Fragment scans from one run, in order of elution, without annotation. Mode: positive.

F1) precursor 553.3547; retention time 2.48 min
70.066 <39>
125.077 <31>
126.064 <32>
129.101 <30>
167.084 <140>
183.150 <118>
184.111 <64>
195.079 <64>
200.137 <61>
210.162 <41>
211.144 <136>
212.106 <274>
229.158 <999>
230.162 <138>
239.139 <39>
267.136 <110>
284.160 <44>
307.184 <36>
308.163 <110>
309.148 <236>
310.151 <41>
325.189 <195>
326.200 <181>
343.201 <91>
377.226 <43>
406.219 <31>
440.251 <158>
507.321 <34>

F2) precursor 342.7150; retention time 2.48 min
70.068 <100>
84.046 <78>
86.099 <399>
102.053 <105>
112.079 <56>
133.057 <107>
135.100 <59>
141.148 <56>
180.107 <55>
183.149 <171>
184.153 <56>
185.165 <84>
186.150 <53>
197.132 <168>
200.093 <56>
210.119 <78>
213.088 <289>
214.153 <59>
215.140 <999>
216.145 <175>
223.155 <58>
230.114 <189>
235.118 <62>
243.137 <568>
244.006 <64>
244.144 <96>
285.176 <55>
314.215 <65>

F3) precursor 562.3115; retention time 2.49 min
86.100 <59>
104.057 <143>
105.056 <39>
130.090 <56>
147.113 <36>
157.104 <42>
158.096 <38>
175.110 <116>
183.150 <104>
185.094 <294>
201.110 <30>
203.105 <226>
217.135 <56>
229.156 <999>
230.156 <163>
245.124 <68>
270.124 <56>
272.106 <30>
316.137 <128>
354.150 <33>
360.197 <77>
361.200 <70>

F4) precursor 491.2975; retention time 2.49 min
70.065 <49>
136.078 <264>
183.148 <41>
217.139 <40>
229.158 <999>
230.159 <142>
235.146 <136>
236.147 <33>
245.129 <168>
246.135 <35>
263.140 <50>

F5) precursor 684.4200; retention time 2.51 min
86.097 <69>
133.062 <40>
185.166 <57>
197.128 <32>
213.088 <82>
215.142 <315>
230.116 <999>
231.117 <133>
243.136 <911>
244.139 <98>
329.184 <86>
342.205 <39>
356.220 <485>
357.221 <91>
427.290 <63>
455.290 <48>

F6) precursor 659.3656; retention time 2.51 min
171.113 <46>
217.135 <197>
218.139 <38>
245.117 <999>
246.118 <128>
247.122 <33>
268.167 <130>
387.237 <48>
392.180 <51>
489.234 <110>
490.235 <31>

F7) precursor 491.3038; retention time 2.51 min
70.068 <35>
136.077 <225>
229.157 <999>
230.161 <65>
235.145 <127>
245.129 <58>
263.143 <43>

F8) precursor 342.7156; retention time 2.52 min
70.065 <252>
86.099 <819>
110.073 <204>
116.071 <143>
120.081 <79>
144.022 <79>
169.107 <99>
170.117 <72>
181.092 <76>
183.151 <155>
184.111 <97>
185.165 <192>
186.136 <79>
197.120 <134>
198.132 <74>
211.096 <81>
212.088 <72>
214.116 <72>
215.139 <999>
226.111 <99>
229.154 <125>
230.118 <220>
243.136 <566>
244.141 <134>
248.125 <81>
297.174 <90>
310.150 <81>
314.190 <74>

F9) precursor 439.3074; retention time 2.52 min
70.068 <106>
86.096 <32>
98.070 <34>
116.071 <82>
154.050 <31>
159.075 <31>
167.124 <80>
169.100 <31>
172.114 <31>
183.151 <476>
184.152 <32>
207.123 <31>
211.146 <271>
212.089 <45>
224.103 <33>
229.158 <999>
230.157 <99>
238.098 <31>
284.162 <57>
308.209 <54>
324.225 <42>
326.210 <976>
326.702 <38>
327.210 <106>
394.207 <38>

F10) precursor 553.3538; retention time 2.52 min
86.100 <77>
110.076 <43>
129.057 <44>
173.135 <42>
183.109 <94>
195.105 <73>
200.141 <323>
212.106 <120>
217.114 <42>
226.120 <44>
228.139 <57>
229.158 <605>
230.157 <74>
244.135 <42>
245.127 <85>
252.137 <36>
263.137 <72>
282.108 <40>
296.142 <42>
298.171 <36>
322.137 <46>
325.187 <54>
326.211 <999>
327.213 <166>
328.212 <42>
332.701 <55>
366.051 <44>
405.211 <37>

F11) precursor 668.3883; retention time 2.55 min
70.068 <47>
167.082 <74>
184.110 <80>
195.076 <96>
201.124 <100>
212.105 <628>
213.106 <47>
229.156 <999>
230.159 <107>
309.145 <79>
326.173 <66>
343.197 <85>
423.220 <38>
440.251 <418>
441.251 <70>

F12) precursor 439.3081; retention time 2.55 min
70.068 <247>
86.098 <94>
98.061 <67>
116.078 <51>
126.058 <31>
130.092 <35>
148.959 <42>
162.093 <32>
167.118 <43>
183.150 <572>
184.153 <54>
195.115 <81>
199.120 <37>
201.122 <58>
211.145 <431>
212.151 <36>
213.160 <43>
229.158 <999>
230.158 <63>
252.097 <42>
265.080 <32>
314.178 <33>
325.886 <42>
326.207 <867>
327.214 <83>
328.211 <45>
393.346 <38>
394.232 <33>

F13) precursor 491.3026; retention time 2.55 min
70.067 <71>
136.077 <231>
159.077 <50>
183.144 <35>
185.163 <45>
198.123 <31>
199.110 <58>
217.134 <39>
220.108 <31>
227.104 <127>
229.154 <999>
230.156 <124>
235.145 <98>
244.121 <37>
284.119 <35>
344.183 <81>
353.657 <38>

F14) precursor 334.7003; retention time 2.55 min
69.074 <53>
70.067 <81>
86.097 <214>
88.045 <71>
110.097 <71>
122.066 <59>
125.072 <87>
139.090 <60>
141.105 <180>
147.085 <63>
150.058 <58>
152.087 <52>
156.102 <362>
166.091 <50>
167.082 <347>
183.148 <104>
184.116 <170>
193.140 <56>
195.079 <170>
201.123 <999>
202.133 <70>
212.105 <249>
213.099 <83>
225.091 <52>
229.154 <411>
239.138 <207>
267.134 <78>
309.141 <175>

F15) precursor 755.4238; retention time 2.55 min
86.096 <61>
167.081 <70>
184.110 <78>
195.081 <66>
203.070 <66>
212.103 <713>
213.108 <80>
227.106 <35>
229.156 <999>
244.136 <34>
245.130 <43>
264.136 <36>
309.149 <141>
316.153 <76>
325.186 <44>
343.198 <93>
354.174 <37>
413.206 <54>
423.226 <80>
440.249 <564>
441.256 <173>
510.228 <37>
527.247 <72>

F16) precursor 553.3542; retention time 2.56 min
70.066 <37>
141.100 <46>
155.118 <44>
195.110 <45>
200.141 <192>
201.135 <36>
228.134 <55>
229.155 <766>
230.161 <80>
326.209 <999>
327.212 <130>

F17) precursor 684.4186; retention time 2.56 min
86.095 <79>
125.077 <70>
153.102 <72>
185.163 <124>
215.139 <201>
226.144 <85>
229.152 <188>
230.115 <674>
231.103 <277>
243.135 <999>
244.129 <114>
249.096 <105>
287.140 <99>
326.198 <85>
329.179 <74>
340.195 <79>
342.194 <126>
355.157 <97>
356.215 <523>
357.228 <130>
358.208 <91>
440.252 <101>
441.257 <101>
443.214 <74>
455.284 <114>
483.308 <74>
504.582 <81>
507.780 <95>

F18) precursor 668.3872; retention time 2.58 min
167.084 <74>
184.108 <130>
195.079 <48>
201.126 <123>
212.104 <665>
213.107 <47>
229.155 <999>
230.159 <146>
267.130 <42>
309.148 <99>
326.181 <50>
343.201 <78>
377.220 <44>
423.221 <58>
440.251 <264>
441.246 <52>

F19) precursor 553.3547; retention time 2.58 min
183.115 <42>
195.113 <35>
200.141 <231>
228.137 <65>
229.157 <771>
230.158 <84>
326.208 <999>
327.209 <175>

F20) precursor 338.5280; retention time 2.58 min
71.071 <106>
84.082 <235>
87.054 <91>
110.074 <999>
112.082 <101>
129.104 <109>
130.087 <126>
142.093 <96>
147.114 <159>
155.080 <152>
156.101 <104>
168.115 <129>
175.097 <99>
176.075 <159>
177.102 <129>
184.111 <134>
203.120 <131>
207.086 <94>
211.108 <111>
217.139 <129>
221.083 <104>
226.153 <147>
230.149 <137>
244.162 <435>
252.167 <94>
266.164 <291>
278.155 <99>
323.155 <111>

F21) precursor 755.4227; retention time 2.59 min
167.083 <171>
184.106 <92>
195.083 <66>
196.118 <53>
211.145 <60>
212.105 <955>
213.106 <78>
229.155 <999>
230.157 <209>
244.137 <70>
245.115 <55>
247.122 <53>
261.122 <61>
301.156 <89>
302.135 <60>
309.151 <86>
316.153 <153>
326.196 <57>
340.143 <57>
343.197 <72>
344.178 <84>
345.178 <59>
413.202 <89>
440.247 <791>
441.251 <209>
482.216 <50>
510.217 <60>
527.246 <71>

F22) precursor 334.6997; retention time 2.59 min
70.065 <200>
84.083 <233>
98.024 <108>
110.076 <125>
124.081 <138>
132.101 <99>
141.104 <207>
148.081 <95>
150.097 <128>
153.081 <112>
156.101 <339>
167.082 <191>
171.061 <102>
179.092 <164>
181.126 <112>
184.109 <348>
193.131 <118>
195.080 <141>
201.124 <999>
212.102 <355>
227.062 <102>
229.159 <509>
239.135 <289>
264.124 <128>
279.145 <148>
293.089 <118>
298.141 <128>
310.193 <102>

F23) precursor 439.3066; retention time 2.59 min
70.069 <105>
84.083 <41>
86.099 <149>
98.061 <88>
116.074 <132>
167.160 <58>
183.150 <999>
184.150 <83>
195.115 <53>
211.146 <987>
212.147 <136>
229.158 <435>
230.159 <92>
306.215 <36>
311.180 <44>
324.237 <59>
326.207 <354>
327.207 <84>

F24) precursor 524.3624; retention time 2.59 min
70.068 <35>
86.094 <40>
116.072 <120>
169.135 <999>
170.143 <42>
185.167 <235>
197.130 <760>
198.135 <102>
211.145 <122>
213.159 <269>
215.139 <132>
216.117 <32>
217.128 <67>
229.162 <88>
244.132 <35>
296.197 <55>
310.216 <183>
311.214 <57>
312.193 <106>
313.194 <90>
326.214 <78>
409.272 <33>
425.280 <40>

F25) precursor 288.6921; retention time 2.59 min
70.066 <92>
83.061 <51>
86.094 <87>
95.061 <97>
110.073 <999>
111.076 <94>
116.072 <140>
130.065 <31>
157.077 <36>
178.133 <438>
179.136 <102>
181.109 <44>
206.130 <117>
220.146 <33>
223.157 <628>
224.161 <80>
251.152 <163>
252.158 <45>
287.181 <52>

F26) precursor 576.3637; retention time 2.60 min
110.073 <261>
116.072 <87>
170.057 <31>
178.136 <123>
183.150 <559>
206.128 <68>
211.144 <579>
212.151 <60>
215.143 <39>
222.123 <49>
223.156 <999>
224.156 <162>
229.153 <227>
235.111 <44>
251.150 <644>
252.154 <98>
287.194 <34>
314.173 <44>
314.661 <50>
319.213 <66>
326.207 <427>
328.220 <40>
330.197 <37>
359.120 <39>
458.247 <40>
461.289 <47>
462.246 <76>

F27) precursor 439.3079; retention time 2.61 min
70.068 <93>
86.098 <126>
98.064 <54>
116.073 <127>
183.150 <941>
184.150 <158>
211.146 <999>
212.149 <150>
229.157 <262>
230.153 <41>
255.172 <44>
324.230 <68>
326.211 <109>
327.206 <37>

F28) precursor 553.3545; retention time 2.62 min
155.120 <42>
183.118 <43>
200.142 <215>
201.135 <32>
228.137 <77>
229.156 <628>
230.157 <68>
326.210 <999>
327.210 <127>

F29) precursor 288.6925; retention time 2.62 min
70.069 <97>
83.062 <44>
86.100 <37>
93.051 <65>
95.062 <38>
110.074 <999>
111.071 <37>
116.073 <91>
117.077 <38>
155.096 <41>
178.135 <622>
179.133 <36>
206.132 <131>
223.157 <603>
224.160 <91>
251.151 <139>

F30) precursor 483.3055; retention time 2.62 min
70.070 <106>
86.102 <78>
110.073 <62>
157.079 <60>
165.153 <60>
167.112 <131>
169.067 <60>
169.133 <60>
183.148 <342>
195.108 <59>
197.145 <75>
199.136 <69>
211.143 <397>
215.140 <999>
216.148 <83>
229.153 <65>
230.116 <160>
294.181 <121>
298.179 <88>
298.681 <65>
308.198 <200>
312.190 <96>
331.156 <70>
353.730 <64>
365.225 <100>
392.215 <60>
408.255 <80>
409.241 <95>

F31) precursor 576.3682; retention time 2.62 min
110.075 <206>
116.075 <59>
138.064 <79>
171.153 <31>
178.135 <284>
183.150 <533>
197.131 <34>
206.130 <77>
211.145 <999>
212.149 <67>
215.140 <72>
217.121 <44>
223.157 <915>
224.160 <78>
229.156 <115>
234.131 <34>
235.120 <30>
251.152 <765>
252.152 <108>
324.230 <38>
326.209 <328>
327.208 <46>
331.145 <38>
439.285 <67>
461.288 <125>

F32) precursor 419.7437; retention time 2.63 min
70.068 <143>
120.081 <64>
127.091 <124>
137.070 <88>
155.083 <999>
156.086 <69>
172.114 <73>
181.083 <76>
183.151 <517>
211.144 <84>
213.089 <240>
217.134 <467>
224.144 <99>
226.154 <79>
230.116 <640>
240.175 <227>
245.129 <197>
252.134 <240>
257.131 <73>
284.126 <78>
285.188 <85>
308.140 <72>
337.226 <238>
338.216 <76>
365.231 <69>
371.232 <116>
399.204 <168>
400.210 <70>

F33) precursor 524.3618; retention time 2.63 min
86.098 <142>
110.073 <80>
116.071 <95>
120.088 <89>
144.045 <82>
169.135 <999>
170.136 <158>
185.169 <193>
195.116 <84>
197.131 <701>
198.132 <142>
200.138 <82>
207.123 <100>
211.142 <109>
213.161 <222>
215.143 <104>
227.094 <118>
282.225 <87>
310.216 <138>
312.199 <104>
330.206 <95>
335.182 <80>
347.183 <82>
354.689 <89>
382.213 <80>
418.241 <78>
423.681 <107>
455.183 <84>

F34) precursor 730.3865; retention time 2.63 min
129.104 <31>
147.115 <126>
167.084 <35>
217.134 <228>
218.140 <36>
226.157 <181>
243.083 <55>
244.168 <999>
245.161 <101>
340.133 <139>
391.232 <81>
459.204 <31>
487.198 <40>
488.287 <120>
489.284 <41>

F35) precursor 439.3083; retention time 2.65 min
70.068 <37>
86.099 <210>
98.062 <44>
116.073 <113>
183.151 <820>
184.155 <83>
211.146 <999>
212.150 <102>
229.157 <283>
306.219 <41>
324.230 <56>
326.210 <173>

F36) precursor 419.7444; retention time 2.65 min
70.067 <225>
86.100 <99>
114.102 <139>
116.073 <128>
120.087 <166>
127.086 <150>
133.063 <124>
155.083 <999>
157.134 <232>
183.152 <782>
184.158 <99>
213.091 <617>
214.089 <113>
217.134 <858>
224.136 <270>
230.114 <858>
231.118 <117>
240.175 <214>
245.129 <314>
246.138 <99>
252.136 <400>
253.135 <148>
334.002 <104>
337.226 <681>
338.221 <150>
342.185 <108>
371.214 <139>
399.204 <186>

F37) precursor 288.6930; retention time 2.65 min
70.066 <57>
71.071 <32>
84.083 <35>
86.098 <37>
93.045 <37>
95.060 <35>
110.074 <999>
111.076 <37>
116.072 <200>
178.136 <683>
179.135 <95>
181.115 <44>
183.153 <43>
192.158 <44>
193.132 <32>
206.130 <45>
223.158 <535>
224.158 <47>
251.152 <232>

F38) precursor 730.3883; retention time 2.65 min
70.068 <38>
129.103 <33>
147.116 <56>
167.083 <33>
217.135 <221>
226.157 <123>
243.085 <31>
244.169 <999>
245.163 <66>
340.134 <104>
391.239 <34>
488.290 <131>

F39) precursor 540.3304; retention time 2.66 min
70.068 <83>
86.097 <93>
126.057 <116>
141.103 <90>
155.119 <128>
167.122 <57>
169.139 <87>
171.112 <68>
183.141 <188>
195.115 <122>
200.141 <729>
201.142 <60>
211.148 <122>
215.141 <999>
216.143 <92>
228.136 <95>
230.113 <94>
280.207 <57>
294.181 <102>
308.202 <162>
312.190 <81>
325.197 <77>
381.255 <52>
391.241 <89>
409.246 <191>
426.272 <66>
519.295 <59>
537.301 <128>

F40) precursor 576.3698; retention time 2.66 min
110.072 <239>
116.073 <54>
138.071 <57>
178.137 <178>
179.146 <35>
183.151 <563>
184.156 <112>
206.132 <43>
211.147 <758>
212.151 <65>
217.132 <31>
218.129 <32>
223.158 <918>
224.166 <147>
229.157 <175>
233.131 <30>
234.126 <42>
251.153 <999>
252.156 <112>
324.237 <65>
326.210 <398>
327.211 <33>
433.294 <62>
461.287 <85>
462.278 <60>
576.364 <57>

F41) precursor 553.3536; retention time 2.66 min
70.069 <59>
110.076 <59>
155.118 <110>
178.132 <49>
183.130 <41>
195.113 <39>
200.141 <468>
201.127 <85>
211.148 <73>
213.126 <42>
215.141 <133>
223.161 <59>
228.136 <65>
229.155 <729>
230.158 <92>
244.135 <42>
251.154 <50>
325.189 <44>
326.210 <999>
327.213 <201>
360.199 <54>
389.210 <32>
437.741 <77>

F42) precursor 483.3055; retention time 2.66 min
97.074 <101>
119.091 <104>
183.151 <274>
195.116 <165>
202.127 <179>
206.097 <104>
211.144 <243>
212.105 <101>
213.093 <92>
215.140 <999>
226.154 <104>
228.066 <98>
230.151 <92>
243.140 <98>
253.161 <98>
254.166 <95>
255.061 <112>
272.134 <174>
279.160 <137>
294.177 <160>
308.188 <215>
311.203 <120>
312.193 <230>
360.221 <106>
391.181 <92>
409.261 <98>
418.749 <98>
426.270 <140>

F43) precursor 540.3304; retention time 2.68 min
70.068 <109>
86.100 <234>
126.064 <61>
141.105 <138>
155.115 <154>
167.110 <83>
169.132 <91>
183.144 <277>
195.110 <105>
200.141 <876>
201.133 <59>
211.145 <180>
215.140 <999>
216.143 <154>
228.139 <113>
230.117 <102>
262.182 <60>
268.159 <60>
280.201 <81>
308.197 <154>
309.200 <82>
312.190 <106>
316.188 <98>
391.230 <96>
409.241 <153>
426.277 <89>
509.308 <63>
537.294 <121>

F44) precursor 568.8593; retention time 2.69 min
70.066 <97>
72.084 <66>
84.083 <43>
115.091 <38>
129.107 <87>
183.146 <48>
198.126 <176>
201.131 <45>
213.089 <214>
214.148 <53>
215.141 <111>
226.122 <414>
227.123 <71>
230.116 <999>
231.120 <58>
243.134 <75>
244.134 <48>
309.193 <46>
312.163 <39>
339.204 <281>
340.202 <45>
348.204 <43>
356.221 <80>
357.212 <39>
423.222 <38>
468.252 <280>
469.246 <61>
553.338 <53>

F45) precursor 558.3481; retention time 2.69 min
171.151 <47>
195.117 <39>
199.143 <52>
263.141 <759>
264.144 <108>
327.211 <32>
360.195 <999>
361.195 <162>

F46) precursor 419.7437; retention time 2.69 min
70.066 <242>
84.071 <107>
86.099 <188>
120.081 <98>
139.085 <170>
153.110 <104>
155.082 <999>
166.076 <98>
180.115 <104>
183.149 <659>
184.142 <149>
188.054 <101>
196.172 <107>
206.097 <98>
213.089 <182>
217.133 <438>
221.150 <137>
230.113 <134>
245.122 <110>
252.139 <307>
289.015 <107>
291.313 <98>
337.227 <250>
343.212 <122>
355.126 <122>
365.222 <194>
375.234 <98>
399.201 <355>

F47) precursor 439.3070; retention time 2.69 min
70.066 <48>
84.048 <53>
86.098 <61>
116.074 <58>
134.057 <35>
140.150 <39>
166.096 <34>
167.083 <56>
169.133 <35>
169.199 <44>
183.150 <982>
184.152 <54>
185.096 <61>
185.167 <60>
208.089 <37>
211.145 <999>
212.145 <182>
213.153 <47>
217.130 <34>
229.156 <189>
230.161 <60>
261.133 <56>
287.151 <37>
306.163 <36>
324.229 <71>
326.213 <158>
394.194 <43>
397.174 <45>

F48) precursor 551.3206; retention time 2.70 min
86.100 <35>
155.119 <121>
183.118 <51>
195.115 <37>
200.140 <381>
201.124 <50>
212.097 <44>
215.142 <69>
223.156 <38>
229.156 <550>
230.152 <81>
247.109 <99>
251.153 <70>
326.209 <999>
327.219 <49>
389.209 <48>
437.739 <38>
438.226 <62>
439.197 <31>

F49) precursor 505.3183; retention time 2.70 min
70.068 <37>
86.096 <36>
129.096 <40>
136.076 <144>
155.081 <40>
157.098 <55>
181.106 <42>
183.147 <40>
187.093 <43>
198.123 <38>
211.148 <64>
213.084 <69>
214.098 <36>
220.032 <37>
226.121 <130>
229.156 <999>
230.115 <102>
231.116 <53>
244.174 <54>
245.130 <46>
249.158 <151>
267.099 <37>
315.230 <42>
319.192 <44>
437.161 <39>
468.245 <43>
471.233 <37>
498.222 <36>

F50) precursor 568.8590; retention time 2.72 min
115.090 <68>
129.102 <91>
133.063 <52>
183.150 <76>
197.130 <121>
198.124 <156>
213.088 <230>
215.137 <70>
224.133 <38>
225.120 <62>
226.120 <372>
227.125 <44>
230.115 <999>
231.120 <61>
243.139 <139>
244.156 <47>
284.125 <46>
326.212 <58>
329.179 <40>
339.202 <174>
340.198 <70>
371.192 <69>
397.222 <43>
399.189 <40>
440.243 <52>
468.244 <258>
469.250 <57>
553.330 <56>

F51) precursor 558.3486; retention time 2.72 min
70.067 <34>
166.089 <32>
167.116 <32>
171.151 <72>
199.147 <82>
229.156 <47>
263.141 <803>
264.144 <153>
360.193 <999>
361.197 <154>

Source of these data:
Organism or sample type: Pseudomonas aeruginosa
Instrument: microTOF LC
Extract: ethyl acetate/methanol
Strain: PA14
Genotype: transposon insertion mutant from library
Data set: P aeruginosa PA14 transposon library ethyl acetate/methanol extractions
